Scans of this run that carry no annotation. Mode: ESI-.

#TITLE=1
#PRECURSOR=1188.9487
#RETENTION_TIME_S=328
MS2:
141.013,17.2
926.976,29.9
1008.958,25.8
1024.946,73.2
1024.982,37.8
1090.943,24.5
1090.961,73.2
1106.948,100.0
1107.008,21.3
1188.939,62.2

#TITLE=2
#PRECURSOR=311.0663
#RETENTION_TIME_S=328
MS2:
59.009,33.3
85.030,33.3
89.028,66.7
100.003,66.7
124.000,66.7
128.038,33.3
146.089,100.0
147.087,33.3
221.094,66.7
267.080,100.0

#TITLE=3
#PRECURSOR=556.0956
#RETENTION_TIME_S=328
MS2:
78.959,5.5
141.015,22.2
142.013,5.5
146.082,68.0
212.050,5.5
212.087,5.5
223.023,11.1
227.097,5.5
228.085,100.0
267.076,11.1

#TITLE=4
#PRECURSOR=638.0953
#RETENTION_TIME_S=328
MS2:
141.018,69.5
223.014,27.8
228.090,100.0
286.975,27.8
305.019,27.8
310.088,41.7
328.987,69.5
368.970,27.8
392.093,55.6
410.973,27.8

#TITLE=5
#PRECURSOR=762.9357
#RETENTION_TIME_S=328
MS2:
141.018,24.1
223.021,9.1
305.022,9.1
328.980,13.7
354.015,9.1
387.029,9.1
434.945,29.5
516.943,25.2
598.955,100.0
680.975,13.7

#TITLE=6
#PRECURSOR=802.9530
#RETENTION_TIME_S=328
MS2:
59.012,50.0
305.032,50.0
310.088,50.0
434.948,50.0
497.043,50.0
497.053,50.0
497.071,50.0
556.936,50.0
579.057,100.0
579.081,50.0

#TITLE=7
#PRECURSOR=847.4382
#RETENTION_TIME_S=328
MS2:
141.015,2.9
305.017,5.8
354.025,2.9
388.033,5.8
661.336,5.8
817.422,17.4
829.373,5.8
829.409,5.8
829.450,5.8
847.437,100.0

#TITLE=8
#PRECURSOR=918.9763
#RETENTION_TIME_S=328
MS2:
410.985,23.4
493.001,26.6
574.996,61.5
590.989,16.3
657.000,100.0
658.009,16.3
672.965,20.3
738.961,20.2
739.003,80.4
754.979,32.4

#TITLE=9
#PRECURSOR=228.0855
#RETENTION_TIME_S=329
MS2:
59.018,50.0
100.074,50.0
112.049,25.0
128.066,25.0
144.070,25.0
146.084,100.0
148.026,50.0

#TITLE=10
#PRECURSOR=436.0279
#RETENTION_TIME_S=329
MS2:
59.013,39.0
63.960,7.6
64.972,3.8
108.013,90.0
141.020,100.0
145.960,7.6
145.970,7.6
190.020,79.6
221.088,3.8
223.023,3.8

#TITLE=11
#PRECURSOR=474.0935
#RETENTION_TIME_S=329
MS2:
59.011,4.5
108.011,24.7
141.015,53.9
146.082,100.0
190.012,13.5
212.050,9.0
227.100,9.0
228.088,48.7
311.059,9.0
333.055,9.0

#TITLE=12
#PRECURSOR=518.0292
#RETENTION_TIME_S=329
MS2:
59.016,12.8
63.967,5.1
108.014,37.0
141.015,100.0
145.963,5.1
190.014,52.6
223.013,5.1
228.088,5.1
272.018,7.7
353.949,5.1

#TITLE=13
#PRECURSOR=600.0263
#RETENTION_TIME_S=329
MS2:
59.012,3.8
108.008,7.6
141.017,100.0
190.010,48.0
223.015,19.0
272.015,19.0
305.020,15.2
305.035,11.4
328.975,7.6
354.018,21.2

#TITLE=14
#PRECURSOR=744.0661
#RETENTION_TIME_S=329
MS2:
141.015,62.8
170.041,24.0
190.012,24.0
223.019,40.1
252.044,16.0
305.017,40.1
334.046,100.0
387.015,24.0
416.051,78.8
498.050,24.0

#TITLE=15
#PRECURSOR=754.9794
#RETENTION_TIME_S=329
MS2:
141.020,6.4
246.981,4.3
328.980,25.3
367.062,6.4
410.985,100.0
412.000,6.4
492.989,47.5
508.950,6.4
574.994,11.4
590.959,6.4

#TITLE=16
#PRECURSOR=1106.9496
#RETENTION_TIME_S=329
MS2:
762.955,60.3
844.953,80.4
847.406,60.3
847.479,60.3
926.935,60.3
942.922,80.4
1008.955,80.4
1008.981,80.4
1024.888,79.9
1024.924,100.0

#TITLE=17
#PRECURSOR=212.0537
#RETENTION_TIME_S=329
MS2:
57.037,4.9
68.046,4.9
71.008,4.9
71.015,9.8
73.029,4.9
78.962,9.8
84.045,19.7
128.038,67.1
130.055,100.0
130.089,24.6

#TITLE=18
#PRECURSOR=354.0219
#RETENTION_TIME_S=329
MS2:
59.014,20.5
63.963,18.3
64.963,2.9
64.973,5.8
92.924,2.9
95.012,2.9
108.011,100.0
141.017,18.7
145.963,8.7
190.020,14.6

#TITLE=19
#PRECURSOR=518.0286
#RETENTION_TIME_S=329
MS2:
59.014,10.7
63.963,4.3
108.013,16.4
141.017,100.0
145.968,4.3
190.014,96.3
191.013,2.1
223.017,6.4
272.015,6.4
305.015,2.1

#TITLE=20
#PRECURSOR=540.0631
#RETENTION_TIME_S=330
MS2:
130.052,14.7
130.092,5.0
141.017,47.3
212.050,100.0
212.093,10.2
213.064,2.5
292.996,3.8
294.055,6.3
328.988,5.0
376.059,3.8

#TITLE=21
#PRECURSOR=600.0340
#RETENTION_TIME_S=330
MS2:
130.052,3.9
141.017,100.0
190.012,26.3
212.052,33.9
212.087,7.8
223.021,24.8
272.022,9.8
293.003,3.9
305.020,12.2
354.018,9.8

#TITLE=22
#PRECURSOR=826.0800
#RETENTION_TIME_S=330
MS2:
141.020,58.8
170.043,21.9
223.019,21.9
305.025,44.5
334.051,82.0
387.024,64.4
416.051,100.0
469.021,38.7
498.059,95.1
580.066,30.1

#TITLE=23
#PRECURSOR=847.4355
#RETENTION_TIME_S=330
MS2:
141.017,15.5
252.046,15.5
305.022,15.5
334.035,15.5
416.054,47.9
661.308,23.3
817.395,55.6
818.416,31.0
826.443,100.0
829.407,31.0

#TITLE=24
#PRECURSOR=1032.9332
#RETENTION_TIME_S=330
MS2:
141.008,27.4
141.020,54.7
826.435,73.6
826.455,27.4
847.438,100.0
847.479,27.4
848.470,27.4
868.909,27.4
868.938,68.4
950.908,68.1

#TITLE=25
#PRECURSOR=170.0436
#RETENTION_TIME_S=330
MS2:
59.015,14.4
88.040,100.0

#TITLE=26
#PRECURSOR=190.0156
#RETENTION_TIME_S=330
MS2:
59.012,1.8
59.018,5.3
63.962,100.0
64.967,8.8
88.040,35.9
108.012,10.5

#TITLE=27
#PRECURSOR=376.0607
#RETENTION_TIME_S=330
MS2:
59.015,4.0
88.040,37.5
130.052,100.0
130.086,9.0
141.022,5.0
170.044,7.8
199.070,5.5
211.004,5.0
212.003,5.0
212.054,37.0

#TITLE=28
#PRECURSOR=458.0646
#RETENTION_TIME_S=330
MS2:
59.015,4.2
130.051,66.7
130.087,5.2
141.018,22.4
170.044,3.2
210.994,4.2
212.007,9.4
212.054,100.0
212.093,4.1
294.007,4.2

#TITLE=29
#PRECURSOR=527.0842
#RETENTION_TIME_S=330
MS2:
59.014,1.8
88.039,18.8
130.052,3.9
141.018,14.2
170.043,100.0
199.070,49.0
212.056,6.2
223.017,1.4
252.048,6.7
281.074,6.8

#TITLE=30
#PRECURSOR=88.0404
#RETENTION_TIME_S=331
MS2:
45.000,50.0
88.040,100.0

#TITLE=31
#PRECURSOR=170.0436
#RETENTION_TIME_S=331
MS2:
59.013,13.6
88.040,100.0

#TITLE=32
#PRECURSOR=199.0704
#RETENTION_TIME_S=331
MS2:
88.040,100.0

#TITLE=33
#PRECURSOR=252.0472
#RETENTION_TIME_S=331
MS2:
59.013,10.1
88.040,100.0
128.035,1.6
130.051,3.2

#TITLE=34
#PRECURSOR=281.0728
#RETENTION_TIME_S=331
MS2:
59.015,1.6
88.041,100.0

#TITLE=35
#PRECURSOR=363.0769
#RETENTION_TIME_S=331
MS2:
59.016,2.3
88.040,100.0
141.018,1.6
170.041,15.6
199.070,11.9

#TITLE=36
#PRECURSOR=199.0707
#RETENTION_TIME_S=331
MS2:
88.041,100.0

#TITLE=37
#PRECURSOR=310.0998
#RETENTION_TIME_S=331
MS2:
88.040,100.0
199.070,4.7

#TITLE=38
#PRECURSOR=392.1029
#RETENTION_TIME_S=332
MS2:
88.040,100.0
170.044,5.9
199.070,39.4

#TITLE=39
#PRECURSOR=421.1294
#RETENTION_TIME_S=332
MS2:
88.040,100.0
170.043,1.1
199.070,96.9

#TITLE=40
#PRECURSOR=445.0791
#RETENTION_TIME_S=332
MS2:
59.016,1.3
78.959,1.9
88.040,76.2
141.017,5.1
170.044,58.1
199.068,100.0
200.070,1.9
211.000,9.4
364.044,1.3

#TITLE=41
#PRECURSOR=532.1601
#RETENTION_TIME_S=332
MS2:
88.040,11.9
199.070,100.0
200.072,1.5
310.096,3.1

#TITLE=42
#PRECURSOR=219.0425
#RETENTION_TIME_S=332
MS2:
63.962,100.0
64.973,11.8
84.045,1.9
88.040,33.4
108.012,13.4
128.038,6.3
130.047,8.7
131.046,1.9

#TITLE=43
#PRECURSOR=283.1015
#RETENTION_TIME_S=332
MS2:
75.011,1.9
88.040,100.0
112.052,3.7
128.036,3.3
130.052,23.6
135.028,1.7
199.070,1.8

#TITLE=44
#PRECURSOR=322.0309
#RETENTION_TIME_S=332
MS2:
59.017,1.3
78.958,15.4
88.043,22.4
96.973,3.2
128.031,1.7
130.052,9.2
138.978,9.1
162.982,2.2
192.991,2.7
211.002,100.0

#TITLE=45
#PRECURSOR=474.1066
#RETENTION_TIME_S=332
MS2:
88.039,41.4
89.022,4.3
113.021,27.5
130.065,7.7
161.044,7.1
170.044,52.1
199.070,100.0
211.004,12.2
281.069,4.3
364.050,8.9

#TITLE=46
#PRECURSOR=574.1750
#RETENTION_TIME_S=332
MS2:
88.039,19.7
130.052,5.3
141.013,3.2
170.043,6.4
199.070,100.0
200.076,2.1
223.077,2.1
241.087,41.5
310.091,4.2
352.125,3.2

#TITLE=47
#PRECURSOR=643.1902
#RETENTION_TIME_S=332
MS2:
88.041,3.3
170.039,3.3
199.074,100.0
200.072,3.3
212.056,3.3
241.081,9.8
310.098,8.1
421.131,6.5
532.171,4.9
599.306,4.9

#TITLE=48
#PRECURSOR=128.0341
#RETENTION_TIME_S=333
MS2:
42.038,11.5
45.992,11.5
88.041,100.0

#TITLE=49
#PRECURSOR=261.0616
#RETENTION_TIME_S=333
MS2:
41.016,1.2
63.961,10.7
64.969,1.8
88.041,100.0
108.009,2.4
112.046,1.2
128.031,1.2
130.054,8.1
174.987,1.2
174.994,1.2

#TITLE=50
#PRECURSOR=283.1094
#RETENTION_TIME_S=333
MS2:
88.040,100.0
112.051,2.9
128.036,1.2
130.060,5.8

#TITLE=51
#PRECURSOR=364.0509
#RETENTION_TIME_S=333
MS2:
41.015,2.0
78.959,12.2
88.041,21.8
89.043,4.0
96.966,2.0
113.029,3.0
130.055,2.0
138.980,4.0
192.987,2.0
211.002,100.0

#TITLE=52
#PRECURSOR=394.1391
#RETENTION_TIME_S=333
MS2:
78.962,4.1
88.043,100.0
112.051,5.5
130.062,88.4
199.070,26.3
211.006,18.8
241.011,35.6
241.098,20.9
265.100,6.8
283.099,12.6

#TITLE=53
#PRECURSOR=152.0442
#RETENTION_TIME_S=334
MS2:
41.016,100.0
86.026,13.0
122.039,13.0

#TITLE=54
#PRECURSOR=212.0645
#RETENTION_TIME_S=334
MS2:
41.015,1.6
78.959,5.5
88.040,100.0
128.033,2.4
130.054,3.0

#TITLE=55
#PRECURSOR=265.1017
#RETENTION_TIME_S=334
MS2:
61.990,4.9
72.991,4.9
88.037,100.0
93.045,7.4
109.039,7.4
110.071,9.8
112.052,34.4
127.047,12.3
137.037,4.9
154.060,7.4

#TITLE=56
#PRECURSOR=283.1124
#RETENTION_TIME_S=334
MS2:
41.015,1.0
88.040,100.0
112.049,3.2
130.060,6.4

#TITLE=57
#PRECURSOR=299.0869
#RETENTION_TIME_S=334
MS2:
41.014,1.1
59.013,1.1
75.012,2.6
84.050,1.1
88.040,100.0
112.051,2.1
128.036,1.1
130.060,11.2
135.033,9.0
146.085,1.6

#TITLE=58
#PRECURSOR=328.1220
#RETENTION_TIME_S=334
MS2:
58.026,1.9
59.008,1.9
74.027,15.6
87.055,10.4
88.043,71.2
89.025,3.7
112.054,3.7
130.060,7.4
131.047,100.0
175.068,36.9

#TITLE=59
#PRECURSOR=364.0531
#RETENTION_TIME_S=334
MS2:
78.962,11.1
88.039,21.1
96.970,3.5
130.060,4.4
131.049,8.7
138.980,4.8
192.989,2.6
211.002,100.0
212.003,4.4
322.031,2.6

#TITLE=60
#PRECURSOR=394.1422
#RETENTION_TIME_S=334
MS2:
88.040,100.0
96.976,2.1
112.049,4.3
130.062,70.9
152.050,4.3
199.070,17.9
211.000,17.0
241.013,5.4
241.085,30.1
283.111,9.7

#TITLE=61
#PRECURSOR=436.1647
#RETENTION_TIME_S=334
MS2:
88.040,98.1
112.049,15.1
130.060,100.0
152.045,6.7
199.072,9.0
223.084,7.2
241.094,73.5
242.092,2.2
265.100,20.4
283.115,71.8

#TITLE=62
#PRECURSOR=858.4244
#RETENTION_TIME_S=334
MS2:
88.040,3.1
130.065,3.7
223.086,0.8
241.096,3.2
265.100,1.2
283.113,4.0
784.367,0.6
814.404,4.2
828.430,0.8
858.415,100.0

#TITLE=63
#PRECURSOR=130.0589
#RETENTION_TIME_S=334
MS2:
41.015,96.8
66.033,1.6
71.013,1.5
82.030,2.9
84.050,1.3
88.040,100.0
112.049,1.0
128.034,2.0

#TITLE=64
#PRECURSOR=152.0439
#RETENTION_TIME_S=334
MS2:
40.009,8.8
41.017,100.0
86.024,17.5
122.025,8.8

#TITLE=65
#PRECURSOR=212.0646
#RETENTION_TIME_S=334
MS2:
41.015,1.8
78.959,4.0
88.040,100.0
112.048,2.0
130.050,2.4

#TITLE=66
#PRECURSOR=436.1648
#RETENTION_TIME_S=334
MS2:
88.040,100.0
89.045,7.2
112.052,12.9
130.060,77.1
152.043,10.5
199.070,7.1
223.077,6.9
241.089,53.3
265.102,10.4
283.113,50.0

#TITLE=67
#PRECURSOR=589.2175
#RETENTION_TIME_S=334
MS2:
88.040,13.5
112.049,1.6
130.063,27.4
152.045,4.6
199.072,2.0
223.084,2.7
241.092,30.5
265.100,7.2
283.113,100.0
284.111,3.6

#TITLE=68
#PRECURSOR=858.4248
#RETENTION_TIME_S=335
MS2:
241.092,0.9
283.113,4.5
814.396,2.7
828.418,0.5
855.699,0.7
858.414,100.0

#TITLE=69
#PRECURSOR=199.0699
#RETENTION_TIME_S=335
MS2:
88.041,100.0

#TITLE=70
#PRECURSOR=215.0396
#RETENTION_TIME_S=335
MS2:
41.015,5.1
61.989,99.0
88.041,100.0
89.046,1.7
91.043,1.7
97.030,1.7
112.052,1.7
153.039,1.7

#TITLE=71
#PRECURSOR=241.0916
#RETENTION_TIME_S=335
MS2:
88.040,100.0
112.054,1.5
128.038,1.2
130.052,4.0

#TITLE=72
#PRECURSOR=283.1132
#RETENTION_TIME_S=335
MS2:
88.040,100.0
112.052,2.8
130.060,5.4

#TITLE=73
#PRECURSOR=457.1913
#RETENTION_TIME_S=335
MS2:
88.044,5.1
113.038,5.1
114.021,37.9
123.055,5.1
130.063,5.1
131.046,22.9
200.108,28.4
229.130,6.9
324.160,6.9
342.173,100.0

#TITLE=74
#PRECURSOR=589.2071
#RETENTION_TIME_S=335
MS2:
88.040,13.7
112.051,2.4
130.063,22.7
152.047,2.4
241.089,27.8
265.102,6.7
283.111,100.0
284.121,2.4
342.176,3.4
457.201,2.4

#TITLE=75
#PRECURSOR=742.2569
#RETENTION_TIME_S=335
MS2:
88.044,2.5
130.063,10.3
152.041,1.5
241.096,5.7
247.102,1.5
265.102,2.0
283.111,100.0
284.107,2.5
394.140,1.5
436.167,48.2

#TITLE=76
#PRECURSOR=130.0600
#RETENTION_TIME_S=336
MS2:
40.010,2.0
41.016,88.4
71.018,1.3
82.033,1.3
86.025,1.3
88.043,100.0

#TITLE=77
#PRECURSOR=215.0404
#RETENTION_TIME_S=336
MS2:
41.017,3.5
42.019,1.8
45.993,1.8
61.988,100.0
88.039,60.5
112.055,2.7

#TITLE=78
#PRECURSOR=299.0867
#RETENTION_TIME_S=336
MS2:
59.015,1.0
88.039,100.0
128.033,1.0
130.060,6.7

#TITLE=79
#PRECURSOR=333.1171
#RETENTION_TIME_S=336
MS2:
59.017,7.9
63.958,5.3
78.984,5.3
88.041,100.0
130.063,13.1
131.033,5.3
149.045,7.9
180.034,10.5
180.070,31.2
202.049,32.4

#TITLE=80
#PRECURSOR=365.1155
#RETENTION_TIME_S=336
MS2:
88.040,100.0
112.049,9.1
130.063,42.9
152.040,5.0
163.044,2.0
170.045,3.0
180.062,3.0
199.068,5.0
223.086,3.0
241.092,11.3

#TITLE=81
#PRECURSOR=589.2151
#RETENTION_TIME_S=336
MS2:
88.040,10.3
130.063,22.8
152.042,2.9
200.104,2.9
223.080,2.9
241.092,24.9
265.103,4.8
283.111,100.0
284.126,3.9
342.169,5.9

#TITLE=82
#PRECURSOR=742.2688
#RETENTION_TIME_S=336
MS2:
88.041,2.0
130.060,11.2
241.094,3.8
265.098,2.0
282.230,2.0
283.113,100.0
284.114,3.3
434.790,1.5
436.162,48.0
437.161,2.0

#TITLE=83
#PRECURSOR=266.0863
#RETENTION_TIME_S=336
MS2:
44.997,2.7
59.018,4.1
69.034,2.7
85.029,4.1
87.012,12.3
88.039,100.0
99.008,5.4
109.039,5.4
113.027,6.8
155.049,6.8

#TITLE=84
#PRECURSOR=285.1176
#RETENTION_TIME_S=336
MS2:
87.007,2.6
88.039,100.0
89.044,42.6
90.045,56.2
91.862,1.3
112.052,3.9
114.054,2.6
130.062,6.6
132.068,8.7
152.044,2.6

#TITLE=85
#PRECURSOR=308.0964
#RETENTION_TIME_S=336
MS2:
72.990,5.0
87.007,5.0
88.041,100.0
89.045,6.6
90.045,5.0
109.040,16.8
130.049,6.6
130.065,11.4
137.037,8.3
155.043,87.8

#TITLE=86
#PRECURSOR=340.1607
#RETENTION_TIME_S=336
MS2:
74.023,2.9
88.039,100.0
89.021,2.9
109.039,5.7
130.054,5.7
130.060,19.1
145.102,8.6
155.050,14.3
187.110,43.2
209.088,5.7

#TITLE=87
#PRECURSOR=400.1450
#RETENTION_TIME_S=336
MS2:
59.015,3.6
71.015,16.0
85.029,11.8
88.037,3.2
89.022,12.3
95.013,6.6
113.023,100.0
131.033,1.9
143.036,1.9
161.044,8.8

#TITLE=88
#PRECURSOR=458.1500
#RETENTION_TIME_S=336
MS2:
88.043,77.6
113.024,100.0
130.060,82.8
152.040,12.0
161.040,19.9
194.060,12.0
288.067,12.0
343.149,12.0
343.176,19.9
361.665,12.0

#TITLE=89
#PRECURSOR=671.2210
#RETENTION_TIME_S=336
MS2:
88.037,3.8
130.059,3.8
152.042,2.5
212.067,6.3
241.094,5.0
265.105,5.0
283.111,100.0
284.105,2.5
365.107,3.8
436.174,5.0

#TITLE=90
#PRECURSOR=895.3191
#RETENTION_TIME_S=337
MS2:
241.088,4.3
282.230,2.9
283.111,100.0
284.112,4.3
436.174,4.3
589.215,57.1
590.212,2.9
776.322,2.9
836.402,4.3
895.309,7.1

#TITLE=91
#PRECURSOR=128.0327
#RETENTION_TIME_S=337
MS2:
45.993,33.3
79.955,33.3
88.044,100.0

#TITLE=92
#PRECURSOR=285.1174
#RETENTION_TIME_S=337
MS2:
41.012,3.9
74.024,5.8
88.039,100.0
89.044,37.8
90.043,93.3
112.048,3.9
114.057,7.7
130.062,9.7
131.069,5.8
132.063,9.7

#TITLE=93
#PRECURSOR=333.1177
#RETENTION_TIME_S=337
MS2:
59.017,1.9
72.007,1.9
78.985,5.8
88.039,100.0
130.065,9.7
135.030,5.8
163.036,5.8
180.028,7.8
180.068,23.9
202.045,9.7

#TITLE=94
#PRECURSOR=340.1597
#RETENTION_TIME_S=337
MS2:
88.039,97.0
106.038,4.7
130.049,4.7
130.060,14.1
145.097,14.1
159.081,4.7
180.064,9.4
187.110,100.0
202.045,9.4
209.088,9.4

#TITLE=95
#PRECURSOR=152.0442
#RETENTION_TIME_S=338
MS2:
41.018,100.0
86.023,11.1

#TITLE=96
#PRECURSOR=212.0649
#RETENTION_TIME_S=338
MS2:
41.014,1.4
88.039,100.0
128.035,1.3
130.049,1.5

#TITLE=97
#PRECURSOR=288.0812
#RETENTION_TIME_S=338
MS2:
56.996,1.1
59.013,2.2
72.994,1.1
74.027,2.2
75.007,33.2
88.043,7.0
89.022,2.7
117.022,5.7
130.059,1.6
135.030,100.0

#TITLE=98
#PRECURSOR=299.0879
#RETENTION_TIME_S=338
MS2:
41.017,1.1
59.015,2.2
71.014,1.1
75.008,2.2
88.040,100.0
89.025,2.2
112.051,1.1
117.018,1.1
130.062,7.9
135.030,7.6

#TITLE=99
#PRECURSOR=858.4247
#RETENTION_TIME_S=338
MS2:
88.037,1.7
130.063,2.9
241.092,2.4
265.103,0.8
283.118,3.6
814.397,1.8
814.421,2.0
828.415,0.8
855.713,0.8
858.424,100.0

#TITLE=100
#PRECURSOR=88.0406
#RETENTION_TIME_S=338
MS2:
45.000,16.8
88.043,100.0

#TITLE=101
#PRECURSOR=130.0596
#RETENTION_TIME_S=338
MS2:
40.009,2.4
41.016,100.0
42.032,1.2
44.998,1.8
57.034,1.2
66.033,1.2
82.029,2.4
84.048,1.8
88.040,98.8
128.038,1.8

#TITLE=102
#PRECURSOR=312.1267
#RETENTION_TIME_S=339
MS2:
59.014,3.6
72.991,3.6
87.060,3.6
88.041,100.0
89.028,3.6
115.090,8.9
128.033,3.6
130.063,5.3
141.068,3.6
159.079,79.5

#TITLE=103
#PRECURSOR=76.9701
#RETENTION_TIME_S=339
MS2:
59.967,100.0
76.968,75.0

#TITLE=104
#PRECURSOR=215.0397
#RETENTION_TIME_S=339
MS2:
41.014,2.9
41.020,1.9
61.989,100.0
72.994,1.9
74.028,3.8
88.040,20.2
97.029,1.9
153.036,1.9

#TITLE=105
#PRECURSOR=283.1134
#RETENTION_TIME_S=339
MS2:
88.040,100.0
112.049,3.2
130.062,6.4

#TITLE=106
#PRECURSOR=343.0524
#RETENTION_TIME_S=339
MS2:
88.039,100.0
112.052,4.2
113.026,4.2
118.053,4.2
120.975,4.2
125.027,2.5
130.062,7.0
138.986,2.5
157.032,2.5
253.019,3.4

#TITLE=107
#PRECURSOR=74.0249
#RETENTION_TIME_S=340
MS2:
74.026,100.0

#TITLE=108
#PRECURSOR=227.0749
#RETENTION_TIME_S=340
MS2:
44.996,20.0
59.018,60.0
71.015,20.0
72.992,60.0
73.997,20.0
74.022,100.0
78.954,40.0
88.033,20.0
89.045,60.0
116.047,20.0

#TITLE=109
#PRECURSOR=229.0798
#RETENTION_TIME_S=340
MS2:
74.026,100.0
88.040,15.4
89.047,7.7
118.050,36.1

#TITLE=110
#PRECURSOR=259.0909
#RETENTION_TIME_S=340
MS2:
74.023,100.0
118.049,84.1
140.030,3.9

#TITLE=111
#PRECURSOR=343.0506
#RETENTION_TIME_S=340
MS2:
74.023,56.0
85.026,2.6
113.026,6.6
118.049,100.0
120.975,3.9
140.029,6.6
157.032,5.2
172.987,3.9
191.001,5.2
253.024,3.9

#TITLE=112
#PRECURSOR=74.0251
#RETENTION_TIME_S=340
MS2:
74.024,100.0

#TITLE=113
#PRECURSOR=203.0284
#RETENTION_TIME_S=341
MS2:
59.012,1.3
61.990,100.0
72.047,1.3
74.027,22.7
75.013,2.6
75.032,1.3
97.031,1.3
97.044,1.3
101.979,2.6
118.052,3.9

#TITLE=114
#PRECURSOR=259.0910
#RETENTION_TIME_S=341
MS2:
74.024,100.0
118.050,94.3
140.034,2.3

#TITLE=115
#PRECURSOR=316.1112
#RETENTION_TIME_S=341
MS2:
71.009,7.6
73.026,7.6
74.022,15.1
88.037,37.8
118.050,37.8
131.049,15.1
145.063,100.0
159.074,15.1
175.061,30.3
175.072,53.9

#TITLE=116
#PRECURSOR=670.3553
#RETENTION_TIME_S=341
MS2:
74.022,3.7
145.056,7.4
145.067,14.7
175.078,7.4
385.058,3.7
386.170,3.7
386.192,3.7
670.354,100.0

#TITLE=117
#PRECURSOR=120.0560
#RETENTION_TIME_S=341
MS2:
59.017,79.2
60.020,100.0
76.033,20.8

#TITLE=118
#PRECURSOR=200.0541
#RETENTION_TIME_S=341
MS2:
59.013,1.3
74.024,100.0
118.050,16.5

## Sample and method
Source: Homo sapiens
Mass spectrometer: ABI Sciex 6600 TripleTOF
Run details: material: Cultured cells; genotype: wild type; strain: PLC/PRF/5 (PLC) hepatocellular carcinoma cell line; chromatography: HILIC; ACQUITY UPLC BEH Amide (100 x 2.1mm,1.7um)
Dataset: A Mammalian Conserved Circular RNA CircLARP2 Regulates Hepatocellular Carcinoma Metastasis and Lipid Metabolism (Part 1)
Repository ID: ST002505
